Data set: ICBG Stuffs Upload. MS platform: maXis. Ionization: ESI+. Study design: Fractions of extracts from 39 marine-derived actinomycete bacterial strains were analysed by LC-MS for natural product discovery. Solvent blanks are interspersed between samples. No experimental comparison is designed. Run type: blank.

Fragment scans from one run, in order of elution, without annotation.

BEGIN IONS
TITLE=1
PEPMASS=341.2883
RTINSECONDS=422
283.022 100
266.998 82
117.040 81
135.121 77
254.951 61
127.110 53
285.046 52
286.043 52
253.981 50
250.968 48
248.993 47
267.020 46
267.207 45
252.976 43
END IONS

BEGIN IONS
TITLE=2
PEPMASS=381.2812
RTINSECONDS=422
172.150 100
173.156 68
114.030 32
256.974 31
115.098 27
192.989 27
338.824 27
205.087 27
339.230 26
165.898 25
167.912 25
93.036 24
149.022 24
120.090 23
END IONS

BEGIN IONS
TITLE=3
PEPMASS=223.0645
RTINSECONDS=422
209.010 100
191.000 85
207.033 52
210.015 24
192.000 21
151.021 17
118.996 16
178.082 15
133.013 13
117.901 12
163.024 12
145.085 12
173.118 12
216.957 11
END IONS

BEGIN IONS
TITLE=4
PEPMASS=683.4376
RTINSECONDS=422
683.435 100
681.134 25
382.344 13
680.446 10
243.115 8
577.019 6
536.966 6
173.159 6
283.220 6
389.755 5
680.456 5
283.033 5
460.958 5
492.356 5
END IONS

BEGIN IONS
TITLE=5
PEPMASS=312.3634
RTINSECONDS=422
312.361 100
275.979 15
310.792 15
135.114 13
162.104 13
273.872 13
100.076 12
117.065 12
141.995 12
181.072 12
154.900 12
265.247 12
95.084 11
293.035 11
END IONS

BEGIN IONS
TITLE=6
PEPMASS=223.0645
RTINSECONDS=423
209.013 100
207.032 46
191.002 44
196.976 27
178.962 21
210.013 17
133.010 15
192.997 15
208.031 15
153.007 14
164.986 13
191.999 12
211.004 11
92.112 10
END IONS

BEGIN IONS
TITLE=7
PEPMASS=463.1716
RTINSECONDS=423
225.040 100
397.113 94
281.048 55
226.043 54
299.064 50
207.028 44
223.062 35
254.977 34
283.031 33
435.148 33
240.960 32
208.030 30
458.161 29
381.116 29
END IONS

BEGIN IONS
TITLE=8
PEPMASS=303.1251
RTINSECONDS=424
212.238 100
268.975 99
250.955 78
269.973 77
142.082 63
281.019 63
222.964 62
266.999 60
193.133 59
191.005 57
223.030 57
276.941 56
210.995 53
178.951 52
END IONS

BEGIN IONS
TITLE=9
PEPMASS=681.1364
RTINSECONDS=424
681.135 100
679.447 54
172.150 37
679.170 29
678.497 25
678.170 23
283.224 22
534.975 18
382.348 16
379.278 15
344.976 14
610.000 14
173.152 13
246.165 13
END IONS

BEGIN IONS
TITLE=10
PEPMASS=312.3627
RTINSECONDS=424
312.361 100
161.095 16
297.024 11
133.090 10
307.230 10
274.989 9
257.960 9
225.042 9
136.010 9
278.963 9
151.025 8
293.996 8
162.094 8
295.122 8
END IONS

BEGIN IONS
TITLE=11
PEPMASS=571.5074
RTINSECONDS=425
571.504 100
103.059 12
149.099 12
340.302 11
131.088 10
341.304 4
399.376 4
121.067 4
133.084 3
172.153 3
511.446 2
173.138 2
269.296 2
104.058 2
END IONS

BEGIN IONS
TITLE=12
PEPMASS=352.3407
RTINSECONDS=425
225.042 100
99.065 38
191.006 30
209.008 29
207.034 29
224.060 22
223.064 22
227.026 18
129.111 18
267.164 18
122.107 18
181.000 17
156.043 17
177.128 16
END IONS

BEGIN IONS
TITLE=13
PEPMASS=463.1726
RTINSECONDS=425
225.042 100
299.061 75
281.054 67
207.030 55
399.132 45
419.170 39
401.167 37
283.029 37
458.166 32
435.148 31
266.992 30
417.136 29
397.114 28
436.146 28
END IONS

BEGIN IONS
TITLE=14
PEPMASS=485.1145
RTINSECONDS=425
383.156 100
437.184 92
419.176 63
359.025 50
246.171 45
482.445 44
227.042 40
133.043 36
255.004 34
225.048 33
439.318 32
226.047 31
107.090 30
150.049 30
END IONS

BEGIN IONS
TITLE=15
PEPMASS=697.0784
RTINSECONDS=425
697.074 100
371.165 56
695.450 55
694.466 46
422.344 44
694.948 40
382.347 34
693.465 33
460.948 29
341.097 23
694.109 22
225.042 20
372.160 19
444.816 18
END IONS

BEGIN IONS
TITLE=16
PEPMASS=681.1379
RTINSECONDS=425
681.133 100
679.441 39
172.150 38
679.170 36
382.349 31
678.175 24
381.280 19
173.157 18
422.331 16
678.492 16
382.289 15
419.170 14
600.364 14
246.172 13
END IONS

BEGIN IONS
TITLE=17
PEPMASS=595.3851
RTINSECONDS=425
595.377 100
509.278 15
299.058 12
225.044 11
400.988 10
537.138 9
147.067 9
200.103 8
359.028 8
199.090 8
270.986 7
336.044 7
347.995 7
186.129 7
END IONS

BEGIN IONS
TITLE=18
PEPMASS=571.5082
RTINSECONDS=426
571.504 100
340.301 11
103.058 8
149.099 8
399.376 6
131.089 6
121.068 5
172.150 3
150.102 2
227.248 2
401.374 2
173.135 2
400.374 2
341.307 2
END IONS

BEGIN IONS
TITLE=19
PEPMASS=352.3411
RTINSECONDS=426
225.040 100
207.032 72
227.028 18
116.919 18
85.118 17
161.136 17
231.991 17
249.255 17
190.997 17
191.109 16
266.154 16
280.756 16
151.021 15
185.998 15
END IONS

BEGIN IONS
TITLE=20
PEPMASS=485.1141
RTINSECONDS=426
419.175 100
485.120 54
149.046 33
437.182 27
401.167 27
438.298 25
455.023 24
456.308 22
172.153 22
359.027 21
236.984 21
326.965 21
292.035 20
317.942 19
END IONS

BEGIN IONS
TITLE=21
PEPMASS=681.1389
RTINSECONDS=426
681.136 100
172.153 55
679.445 39
679.168 38
678.474 32
678.179 27
610.979 22
534.971 22
345.976 18
608.992 16
383.141 16
391.688 15
503.322 14
339.307 14
END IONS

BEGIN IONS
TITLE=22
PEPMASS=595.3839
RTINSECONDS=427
595.383 100
225.042 24
344.975 18
324.983 13
299.059 12
226.036 12
283.016 12
400.978 12
415.030 11
284.131 11
509.263 11
593.397 10
402.967 10
432.937 10
END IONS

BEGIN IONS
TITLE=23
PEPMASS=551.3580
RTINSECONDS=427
551.352 100
534.343 15
465.244 13
386.964 12
210.216 12
418.992 11
382.345 10
199.137 9
299.062 8
291.137 8
284.299 8
309.281 8
192.986 7
199.089 7
END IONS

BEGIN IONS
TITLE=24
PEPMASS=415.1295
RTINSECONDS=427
285.010 100
268.974 84
266.998 59
151.023 55
169.033 46
150.050 40
356.300 39
324.992 38
149.043 38
286.010 36
402.972 35
270.973 33
372.160 30
300.068 30
END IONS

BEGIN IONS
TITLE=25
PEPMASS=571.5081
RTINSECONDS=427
571.505 100
340.300 12
149.100 11
399.374 10
103.057 8
131.088 7
121.070 3
341.304 3
132.088 2
400.381 2
104.059 2
269.292 2
172.151 2
173.153 2
END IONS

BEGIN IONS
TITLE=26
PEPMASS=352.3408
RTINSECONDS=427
225.044 100
207.033 76
162.966 55
178.988 48
227.026 48
161.131 42
211.026 40
223.063 39
117.078 38
127.098 36
123.085 36
171.034 35
228.016 34
159.113 31
END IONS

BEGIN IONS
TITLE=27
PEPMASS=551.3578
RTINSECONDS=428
551.356 100
229.003 18
257.037 15
534.342 14
419.993 13
227.024 13
402.979 12
386.968 10
225.041 10
149.039 10
152.138 9
383.347 9
210.218 9
548.353 9
END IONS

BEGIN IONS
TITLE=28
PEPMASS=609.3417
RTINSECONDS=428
609.338 100
606.413 36
607.387 31
520.950 28
606.543 22
270.994 18
382.351 18
606.888 17
402.953 17
267.006 17
504.925 15
606.483 15
607.143 15
252.978 14
END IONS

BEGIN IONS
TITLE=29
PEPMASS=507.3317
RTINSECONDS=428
507.330 100
418.990 22
225.036 20
400.985 19
167.054 19
285.005 17
402.965 16
149.041 16
419.999 14
326.969 14
401.982 14
287.006 14
384.955 14
345.982 13
END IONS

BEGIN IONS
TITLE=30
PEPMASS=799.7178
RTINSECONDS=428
382.348 100
400.359 54
383.350 37
401.363 20
190.163 14
402.357 13
172.149 13
796.536 6
371.157 6
384.350 5
399.211 5
471.087 5
515.080 5
797.527 5
END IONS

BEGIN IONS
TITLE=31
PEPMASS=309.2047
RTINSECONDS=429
179.002 100
229.003 60
117.067 46
255.004 45
87.096 41
181.988 41
97.969 40
235.926 40
213.021 35
208.937 34
154.094 34
211.015 34
247.982 33
136.026 32
END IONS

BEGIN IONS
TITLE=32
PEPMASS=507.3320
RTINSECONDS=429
507.328 100
400.988 18
402.963 15
149.046 14
340.341 13
167.059 11
401.983 10
191.005 10
418.994 9
403.959 9
384.945 9
404.958 9
345.007 8
435.149 8
END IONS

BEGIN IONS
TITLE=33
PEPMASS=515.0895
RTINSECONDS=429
382.342 100
513.363 98
404.983 92
163.060 76
371.166 76
155.014 68
455.129 67
402.963 66
207.053 63
223.077 62
284.151 62
352.997 62
488.946 62
191.071 60
END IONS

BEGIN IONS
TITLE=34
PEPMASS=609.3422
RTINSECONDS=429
609.336 100
607.394 28
606.408 28
606.890 28
382.352 27
267.004 19
268.983 17
606.698 16
607.147 16
520.950 15
115.110 15
270.996 15
321.237 15
521.013 14
END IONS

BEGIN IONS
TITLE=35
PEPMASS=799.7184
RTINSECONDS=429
382.350 100
400.360 61
383.353 19
172.152 17
401.364 13
190.161 12
515.092 10
384.352 8
402.356 8
796.538 8
797.528 7
797.213 7
399.211 6
149.097 5
END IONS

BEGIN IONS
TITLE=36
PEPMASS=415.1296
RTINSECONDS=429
268.977 100
285.011 67
167.053 59
266.999 48
169.029 40
343.000 39
270.987 38
149.041 36
204.924 32
328.012 32
360.026 31
404.931 31
413.324 31
254.960 30
END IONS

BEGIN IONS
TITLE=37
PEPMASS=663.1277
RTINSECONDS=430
663.123 100
661.447 65
309.209 59
377.138 52
660.093 47
661.400 44
246.032 43
648.422 42
641.076 38
605.026 36
345.988 35
392.366 35
433.242 34
142.832 33
END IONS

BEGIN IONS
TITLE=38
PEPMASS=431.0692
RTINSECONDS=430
344.976 100
326.965 76
429.320 57
327.965 24
345.976 21
149.044 21
328.965 20
346.975 20
133.012 15
225.042 14
361.027 11
207.037 10
412.387 10
170.042 9
END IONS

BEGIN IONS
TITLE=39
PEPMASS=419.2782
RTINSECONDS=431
419.274 100
252.967 21
293.131 17
400.978 17
286.997 15
285.034 15
268.271 14
344.979 14
285.004 12
302.073 12
362.109 11
294.147 11
326.260 11
233.037 11
END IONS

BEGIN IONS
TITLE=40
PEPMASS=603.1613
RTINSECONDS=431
603.163 100
167.058 24
386.249 21
600.346 21
518.921 20
358.035 20
92.024 19
309.028 19
194.095 19
292.011 18
161.075 18
344.982 18
520.254 18
581.993 18
END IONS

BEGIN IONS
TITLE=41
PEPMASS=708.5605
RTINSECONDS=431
422.342 100
423.347 48
309.201 18
424.343 16
149.046 9
382.339 8
246.171 8
310.207 7
622.147 7
166.981 7
116.082 7
706.529 6
268.968 6
425.330 6
END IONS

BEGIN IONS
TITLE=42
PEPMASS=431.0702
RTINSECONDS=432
344.975 100
326.967 69
429.318 47
345.975 39
327.964 16
149.045 15
362.991 14
346.970 14
328.960 13
325.976 10
133.016 10
167.069 10
225.044 10
202.110 9
END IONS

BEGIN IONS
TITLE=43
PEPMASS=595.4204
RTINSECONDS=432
309.202 100
310.205 31
221.149 6
267.168 6
149.046 5
327.085 5
285.027 4
326.960 4
209.012 4
425.181 4
133.088 4
312.973 3
183.986 3
225.041 3
END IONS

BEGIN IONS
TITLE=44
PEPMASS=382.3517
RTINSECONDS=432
382.349 100
172.152 34
269.014 16
114.955 11
271.008 10
146.102 10
148.116 10
192.979 10
175.059 9
270.015 9
229.012 9
253.018 9
308.217 8
211.026 8
END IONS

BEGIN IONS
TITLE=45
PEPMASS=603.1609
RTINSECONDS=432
603.154 100
309.197 33
601.400 27
266.996 24
227.016 23
388.970 23
460.998 23
520.068 23
517.111 22
196.945 21
278.100 21
287.051 21
200.097 20
585.365 20
END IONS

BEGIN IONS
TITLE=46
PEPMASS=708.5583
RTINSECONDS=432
422.340 100
423.345 54
309.201 26
310.207 16
424.343 14
307.258 9
419.176 8
133.104 6
422.400 6
420.319 6
706.488 6
344.971 6
408.335 6
360.257 6
END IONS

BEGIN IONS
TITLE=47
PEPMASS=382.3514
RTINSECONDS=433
382.347 100
172.149 33
173.154 19
223.066 13
340.299 12
130.107 12
368.333 11
189.032 9
144.996 9
303.014 9
112.089 8
209.078 8
81.055 8
195.000 8
END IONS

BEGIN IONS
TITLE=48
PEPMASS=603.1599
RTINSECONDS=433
603.158 100
149.043 37
356.294 25
309.206 23
561.061 21
397.114 21
402.955 21
324.093 20
316.239 18
208.070 16
228.997 16
346.957 16
601.426 16
234.192 15
END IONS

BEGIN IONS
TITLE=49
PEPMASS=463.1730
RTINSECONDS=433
225.041 100
299.059 44
226.046 35
417.135 32
207.035 31
285.013 28
435.152 19
209.016 19
419.176 19
227.040 18
223.065 18
267.001 17
397.120 16
265.023 16
END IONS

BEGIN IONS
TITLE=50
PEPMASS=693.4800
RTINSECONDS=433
693.479 100
691.458 10
297.236 7
401.166 7
679.055 7
422.335 6
437.188 6
412.308 6
520.956 6
534.967 6
365.149 6
691.487 6
420.187 6
149.039 6
END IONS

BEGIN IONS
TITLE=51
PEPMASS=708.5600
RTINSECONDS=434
422.342 100
423.345 33
424.336 19
309.204 16
705.495 9
422.428 7
425.342 6
532.902 6
706.514 5
311.254 5
241.991 5
705.508 5
706.439 5
564.984 5
END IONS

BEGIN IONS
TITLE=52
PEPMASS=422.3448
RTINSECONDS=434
422.341 100
419.161 15
280.951 12
420.274 12
335.162 11
281.136 11
193.080 10
285.038 10
224.243 10
145.070 9
138.054 9
166.939 9
413.259 9
167.057 9
END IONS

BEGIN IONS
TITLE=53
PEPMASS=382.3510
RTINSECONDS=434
382.349 100
172.151 28
269.014 9
253.021 6
340.296 6
180.980 6
142.932 5
173.156 5
331.963 5
368.333 5
102.075 5
225.035 4
252.069 4
173.885 4
END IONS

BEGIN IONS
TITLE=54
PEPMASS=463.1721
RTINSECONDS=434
225.043 100
299.059 62
223.061 32
281.048 24
207.031 24
458.165 23
300.062 16
149.046 15
282.045 15
301.060 15
226.040 14
285.011 14
334.204 14
266.998 13
END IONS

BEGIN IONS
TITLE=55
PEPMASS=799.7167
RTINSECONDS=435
382.349 100
400.359 66
383.350 34
401.362 19
399.211 9
309.197 8
384.349 8
797.521 7
190.163 6
172.154 6
402.354 5
191.166 5
796.547 5
131.090 4
END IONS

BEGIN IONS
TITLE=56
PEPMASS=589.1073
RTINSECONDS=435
586.363 100
309.204 75
172.151 65
305.257 59
283.037 59
252.071 57
310.144 53
460.946 53
301.137 52
386.988 51
587.368 51
133.106 51
270.009 49
471.944 42
END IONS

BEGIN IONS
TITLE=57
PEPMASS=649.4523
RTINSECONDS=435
649.448 100
646.530 18
647.532 14
647.175 9
647.456 9
133.085 6
309.203 5
163.071 5
225.110 5
282.023 5
646.435 5
186.115 4
556.855 4
254.154 4
END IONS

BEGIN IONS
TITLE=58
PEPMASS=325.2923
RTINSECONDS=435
178.992 100
163.029 70
211.988 47
111.114 43
228.998 43
131.033 42
211.023 42
215.063 40
239.972 40
252.982 40
133.099 39
167.932 39
227.059 39
292.178 39
END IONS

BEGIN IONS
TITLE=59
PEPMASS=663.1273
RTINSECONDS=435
663.120 100
661.446 57
661.477 44
381.274 43
377.138 41
660.424 39
578.012 39
219.174 35
661.462 34
304.247 34
659.448 34
269.017 33
234.039 31
661.084 30
END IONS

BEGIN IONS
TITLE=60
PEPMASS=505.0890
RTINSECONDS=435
400.987 100
418.999 86
149.043 75
225.043 65
402.967 55
417.139 41
401.980 38
340.339 38
435.143 38
167.051 33
502.433 32
299.059 32
326.962 32
502.402 32
END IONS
